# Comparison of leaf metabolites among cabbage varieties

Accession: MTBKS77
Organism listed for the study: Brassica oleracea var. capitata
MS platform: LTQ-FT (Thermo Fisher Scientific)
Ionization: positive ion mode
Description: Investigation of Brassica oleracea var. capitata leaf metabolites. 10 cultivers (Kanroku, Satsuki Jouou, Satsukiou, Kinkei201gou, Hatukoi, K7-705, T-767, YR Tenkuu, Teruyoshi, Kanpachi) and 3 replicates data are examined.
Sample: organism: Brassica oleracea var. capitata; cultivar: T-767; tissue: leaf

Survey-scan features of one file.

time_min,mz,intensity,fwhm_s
53.96,811.902,9.8e3,11
53.98,1100.713,2.8e4,51
54.01,539.624,1.3e4,23
54.01,608.268,1.1e4,44
54.01,1119.654,1.1e4,20
54.01,1101.634,9.7e3,23
54.01,1309.379,9.4e3,9
54.03,266.232,1.7e4,23
54.03,257.147,1.6e4,23
54.03,584.473,1.6e4,31
54.03,1061.686,1.5e4,31
54.03,810.939,1.0e4,26
54.03,1067.645,8.5e3,12
54.03,1072.311,7.4e3,14
54.06,308.000,3.7e4,17
54.06,378.018,1.2e4,11
54.06,1123.507,1.1e4,18
54.06,1361.261,9.8e3,20
54.08,828.656,1.2e4,26
54.08,742.355,9.3e3,14
54.11,1035.429,1.4e4,9
54.11,1123.824,6.8e3,21
54.16,1294.364,1.3e4,55
54.16,269.814,1.3e4,9
54.16,777.232,1.2e4,30
54.16,359.742,1.2e4,9
54.18,271.188,1.3e4,27
54.18,821.408,5.7e3,14
54.21,308.000,3.9e4,11
54.21,376.022,1.6e4,18
54.21,667.608,7.4e3,12
54.21,726.409,6.7e3,28
54.24,703.214,1.1e4,17
54.24,378.018,1.1e4,17
54.26,1297.363,1.3e4,11
54.31,266.232,1.6e4,14
54.31,1139.617,1.1e4,16
54.31,1109.662,1.1e4,16
54.31,1101.763,7.1e3,14
54.34,308.000,3.5e4,24
54.34,1147.327,1.5e4,13
54.34,866.461,1.3e4,24
54.34,1222.344,9.9e3,13
54.36,810.955,7.2e3,33
54.36,236.168,6.7e3,29
54.39,1372.380,1.2e4,38
54.39,1124.796,1.0e4,19
54.39,1067.644,9.6e3,17
54.42,359.749,1.2e4,10
54.42,610.305,1.1e4,64
54.42,771.486,1.0e4,15
54.42,704.210,1.0e4,18
54.42,811.903,9.7e3,10
54.42,1298.361,9.3e3,19
54.45,766.532,3.0e4,25
54.45,282.276,1.8e4,15
54.45,1184.672,1.5e4,20
54.45,1122.646,1.3e4,43
54.45,237.187,1.1e4,15
54.45,889.584,1.1e4,23
54.45,767.512,1.0e4,27
54.48,587.467,3.0e4,25
54.48,787.476,1.2e4,32
54.48,780.562,1.1e4,23
54.48,1310.380,9.9e3,8
54.48,1065.575,6.4e3,12
54.50,382.029,2.8e4,20
54.50,716.567,2.1e4,25
54.50,1060.681,1.9e4,51
54.50,1357.793,1.8e4,28
54.50,496.421,1.2e4,17
54.50,999.289,1.2e4,12
54.50,609.238,1.1e4,38
54.53,1368.382,1.7e4,74
54.53,866.599,1.5e4,15
54.53,311.001,7.0e3,22
54.56,766.509,2.1e4,23
54.56,1028.515,8.1e3,13
54.59,888.582,2.2e4,32
54.59,931.540,1.9e4,15
54.59,1084.690,1.5e4,28
54.59,223.650,1.3e4,63
54.59,1043.656,1.2e4,46
54.59,1061.686,9.6e3,17
54.59,1074.308,8.4e3,21
54.59,1101.773,6.7e3,18
54.61,588.470,1.2e4,22
54.61,771.464,9.0e3,17
54.64,266.232,1.7e4,33
54.67,866.462,1.0e4,22
54.70,1495.680,1.8e4,63
54.70,1287.174,1.1e4,8
54.70,1126.621,7.0e3,20
54.73,964.620,1.0e4,15
54.75,493.117,2.9e4,40
54.75,584.473,1.2e4,12
54.75,1107.675,1.0e4,67
54.78,924.271,1.6e4,52
54.78,851.252,1.3e4,41
54.78,1185.675,1.2e4,10
54.78,271.188,9.6e3,22
54.78,1139.695,8.2e3,17
54.81,382.029,3.1e4,17
54.81,1297.365,1.3e4,30
54.81,1036.429,1.2e4,15
54.81,1382.398,6.3e3,12
54.81,236.168,4.3e3,13
54.84,540.612,3.1e4,41
54.84,309.997,2.8e4,8
54.84,777.232,1.0e4,10
54.84,1222.348,9.7e3,18
54.84,376.051,6.7e3,12
54.86,540.446,1.3e4,13
54.86,728.333,6.2e3,10
54.89,1148.327,1.3e4,22
54.89,1133.742,8.0e3,11
54.89,1298.369,6.9e3,6
54.92,1309.382,8.5e3,8
54.92,1125.544,6.7e3,12
55.06,376.018,1.6e4,10
55.06,551.329,9.2e3,15
55.06,381.019,5.7e3,21
55.09,810.454,3.8e4,15
55.09,834.409,3.5e4,8
55.09,1102.637,2.5e4,12
55.11,1104.707,2.7e4,8
55.14,1123.720,2.5e4,9
55.14,376.051,2.2e4,8
55.14,1080.222,2.1e4,11
55.14,235.185,1.9e4,23
55.14,609.220,1.6e4,6
55.14,1102.777,1.1e4,13
55.14,1360.709,8.3e3,12
55.14,1361.159,7.1e3,14
55.19,811.902,2.6e4,17
55.19,1114.989,7.0e3,16
55.19,1123.054,6.5e3,19
55.24,309.985,6.3e3,11
55.27,610.274,3.1e4,22
55.29,810.842,2.8e4,6
55.29,267.951,2.8e4,5
55.40,265.953,3.6e4,6
55.40,541.293,3.9e3,14
55.43,269.947,9.4e3,9
55.43,812.402,7.1e3,17
55.45,810.341,3.3e4,6
55.45,541.282,2.8e4,8
55.45,1102.637,1.8e4,35
55.45,377.041,1.7e4,29
55.45,535.272,1.6e4,8
55.45,640.286,1.2e4,6
55.45,610.241,8.6e3,10
55.45,1336.878,7.4e3,21
55.45,533.264,6.3e3,14
55.45,810.476,6.3e3,18
55.45,1123.535,5.8e3,48
55.45,811.959,5.4e3,27
55.45,811.942,4.9e3,22
55.45,609.393,3.3e3,11
55.48,1123.718,1.8e4,35
55.51,311.005,4.2e3,14
55.53,534.936,8.8e3,16
55.59,829.390,4.5e3,14
55.61,1279.562,4.7e3,11
55.61,1126.546,3.6e3,14
55.64,642.275,4.5e3,11
55.64,540.599,3.4e3,8
55.70,267.945,5.2e3,13
55.78,265.953,3.3e4,8
55.78,312.991,2.5e3,18
55.80,1218.520,3.2e3,16
55.85,380.032,2.3e4,6
55.85,309.986,8.4e3,14
55.85,1124.538,4.2e3,24
55.85,1102.563,3.9e3,18
55.91,376.034,1.9e4,5
55.91,819.913,1.1e4,6
55.91,1081.557,9.4e3,14
55.91,812.403,6.6e3,23
55.91,1253.534,6.2e3,6
55.93,1102.619,1.2e4,10
55.93,1218.462,4.2e3,16
55.96,1125.760,3.5e3,23
56.04,269.947,1.5e4,8
56.07,307.989,3.8e4,9
56.07,1362.769,3.1e4,22
56.07,1080.889,2.5e4,22
56.07,811.942,1.9e4,19
56.07,1101.556,1.6e4,21
56.07,540.595,1.5e4,12
56.07,307.986,8.8e3,23
56.09,534.937,3.8e4,21
56.09,311.988,3.2e4,19
56.09,626.345,2.2e4,21
56.09,657.266,2.1e4,21
56.09,376.043,1.9e4,8
56.09,1081.224,1.8e4,21
56.09,829.390,1.5e4,6
56.09,306.980,1.4e4,16
56.09,265.949,1.3e4,21
